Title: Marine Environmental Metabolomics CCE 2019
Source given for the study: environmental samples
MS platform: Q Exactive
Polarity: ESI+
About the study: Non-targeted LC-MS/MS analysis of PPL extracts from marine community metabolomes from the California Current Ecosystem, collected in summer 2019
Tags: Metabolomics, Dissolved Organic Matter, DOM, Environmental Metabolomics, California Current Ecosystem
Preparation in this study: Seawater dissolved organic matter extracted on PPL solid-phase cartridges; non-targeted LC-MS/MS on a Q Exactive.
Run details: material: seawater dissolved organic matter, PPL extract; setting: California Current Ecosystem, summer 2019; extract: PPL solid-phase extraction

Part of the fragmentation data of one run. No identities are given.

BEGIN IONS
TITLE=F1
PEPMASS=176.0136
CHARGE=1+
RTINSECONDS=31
78.998 8
97.008 35
106.992 69
120.024 1
125.003 100
130.008 2
148.019 4
158.003 32
166.029 1
176.014 12
END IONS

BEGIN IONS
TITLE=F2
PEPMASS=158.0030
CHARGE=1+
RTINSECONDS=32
78.998 26
97.008 56
106.992 100
111.969 2
125.003 96
130.008 2
158.003 3
END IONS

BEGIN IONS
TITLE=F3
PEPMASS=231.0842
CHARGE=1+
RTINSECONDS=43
83.050 2
85.029 2
97.029 2
111.045 2
125.071 2
139.039 3
153.066 3
167.082 3
171.117 3
185.096 2
185.133 3
195.076 3
202.123 3
231.084 100
END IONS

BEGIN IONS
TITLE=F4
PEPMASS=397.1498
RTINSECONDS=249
215.107 43
227.107 47
245.117 42
273.113 65
287.129 46
301.109 49
315.123 67
319.123 50
333.135 78
361.128 80
362.125 64
365.134 56
379.143 100
380.134 97
END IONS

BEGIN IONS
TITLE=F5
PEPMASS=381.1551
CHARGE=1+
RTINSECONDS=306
215.106 46
229.122 47
243.101 50
257.116 53
271.134 62
285.113 47
299.128 66
303.126 45
317.139 80
345.134 56
349.138 70
363.142 81
364.140 45
381.159 100
END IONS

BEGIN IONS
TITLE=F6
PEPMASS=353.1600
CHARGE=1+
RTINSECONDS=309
173.096 45
215.106 47
229.123 68
243.138 56
247.133 58
271.133 71
275.129 51
289.144 79
307.155 52
317.139 84
321.146 48
335.151 100
336.148 54
353.163 72
END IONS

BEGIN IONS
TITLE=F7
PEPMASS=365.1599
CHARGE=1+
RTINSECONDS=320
171.117 38
199.112 38
227.107 43
241.122 48
255.138 43
259.134 44
283.134 42
287.130 40
301.145 91
319.156 54
329.139 61
333.144 47
347.152 86
365.164 100
END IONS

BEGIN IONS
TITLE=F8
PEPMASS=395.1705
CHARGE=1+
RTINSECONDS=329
215.107 54
229.122 49
243.138 53
271.134 66
285.149 51
299.129 62
313.144 67
317.140 75
331.155 76
359.150 70
360.151 56
377.161 91
378.160 61
395.174 100
END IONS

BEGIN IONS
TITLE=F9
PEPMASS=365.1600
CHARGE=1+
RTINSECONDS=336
157.101 37
199.112 36
213.128 35
227.107 42
241.122 49
255.139 33
259.133 39
273.150 38
287.129 43
301.145 75
319.155 54
329.139 49
347.151 79
365.164 100
END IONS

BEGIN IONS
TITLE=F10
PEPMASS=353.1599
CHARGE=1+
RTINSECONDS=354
187.112 75
215.107 78
229.122 99
243.138 71
247.133 67
257.118 70
271.133 76
275.128 73
289.144 100
307.155 61
317.139 93
335.150 99
336.150 69
353.156 79
END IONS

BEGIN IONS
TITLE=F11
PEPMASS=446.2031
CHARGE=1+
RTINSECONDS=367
245.117 50
273.113 70
291.124 61
301.107 60
319.118 60
333.134 83
351.145 88
361.128 59
365.161 69
379.139 97
393.151 65
397.152 57
411.166 100
446.199 82
END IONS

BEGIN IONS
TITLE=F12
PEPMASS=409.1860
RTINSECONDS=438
211.113 64
215.107 68
229.123 65
243.138 67
253.123 66
271.133 100
285.149 84
299.128 70
313.144 86
317.139 68
331.154 80
359.149 73
391.172 68
392.177 77
END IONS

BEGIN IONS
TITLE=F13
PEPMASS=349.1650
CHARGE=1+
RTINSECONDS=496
159.117 52
183.116 45
211.112 51
227.143 58
229.123 73
243.138 68
271.133 72
285.185 50
289.144 71
303.159 56
317.139 53
331.154 59
331.191 82
349.164 100
END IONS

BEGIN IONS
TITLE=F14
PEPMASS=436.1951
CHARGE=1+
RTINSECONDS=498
283.133 45
297.149 44
301.143 44
311.128 55
329.139 60
343.154 89
357.207 47
361.164 58
371.148 69
375.178 41
389.157 100
403.168 80
403.213 59
421.181 77
END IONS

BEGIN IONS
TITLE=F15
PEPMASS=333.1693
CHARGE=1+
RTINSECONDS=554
107.086 24
157.101 28
171.117 32
185.133 29
199.111 26
213.127 35
227.143 27
241.122 29
255.138 26
273.149 39
301.144 40
315.159 26
315.196 47
333.169 100
END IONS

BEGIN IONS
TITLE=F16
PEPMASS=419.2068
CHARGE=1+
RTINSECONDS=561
95.086 34
105.070 32
107.086 30
109.065 35
119.086 30
133.101 32
163.076 30
171.118 35
225.128 37
281.154 42
327.159 38
341.175 32
387.183 30
419.211 100
END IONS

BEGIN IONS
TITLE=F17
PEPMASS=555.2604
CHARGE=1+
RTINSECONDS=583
93.071 13
95.050 15
105.071 14
107.086 13
109.065 15
109.102 12
119.086 15
133.101 17
135.081 16
147.117 13
165.092 13
185.097 14
511.269 24
555.260 100
END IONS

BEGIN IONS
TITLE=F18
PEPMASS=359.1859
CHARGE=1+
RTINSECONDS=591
107.086 28
119.086 29
157.101 33
171.117 30
225.128 39
239.143 39
267.139 35
281.154 36
285.149 31
299.164 60
327.159 61
327.196 35
341.210 31
359.184 100
END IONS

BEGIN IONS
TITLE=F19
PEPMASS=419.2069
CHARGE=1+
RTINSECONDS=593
81.071 33
93.071 39
95.086 42
105.070 35
107.086 41
119.086 43
121.102 42
133.101 35
135.080 39
171.117 34
173.096 36
327.159 33
387.179 34
419.204 100
END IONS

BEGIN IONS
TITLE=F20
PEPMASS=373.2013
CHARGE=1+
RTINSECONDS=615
93.070 33
95.086 35
105.071 32
107.086 40
119.086 46
133.102 34
157.101 37
281.154 50
295.169 36
313.180 42
341.174 67
355.190 53
355.228 33
373.199 100
END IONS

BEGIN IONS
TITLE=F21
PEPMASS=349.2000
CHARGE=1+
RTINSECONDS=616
95.086 18
107.086 27
109.102 12
119.086 15
121.102 18
133.101 18
145.101 14
157.102 12
173.133 14
257.155 18
271.170 16
289.181 16
317.176 20
349.200 100
END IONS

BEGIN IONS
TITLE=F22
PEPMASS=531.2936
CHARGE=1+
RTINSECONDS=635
81.071 19
93.070 18
95.086 20
107.086 21
109.102 20
119.086 17
121.101 16
133.102 18
145.101 16
147.117 14
159.117 15
457.257 26
513.283 18
531.287 100
END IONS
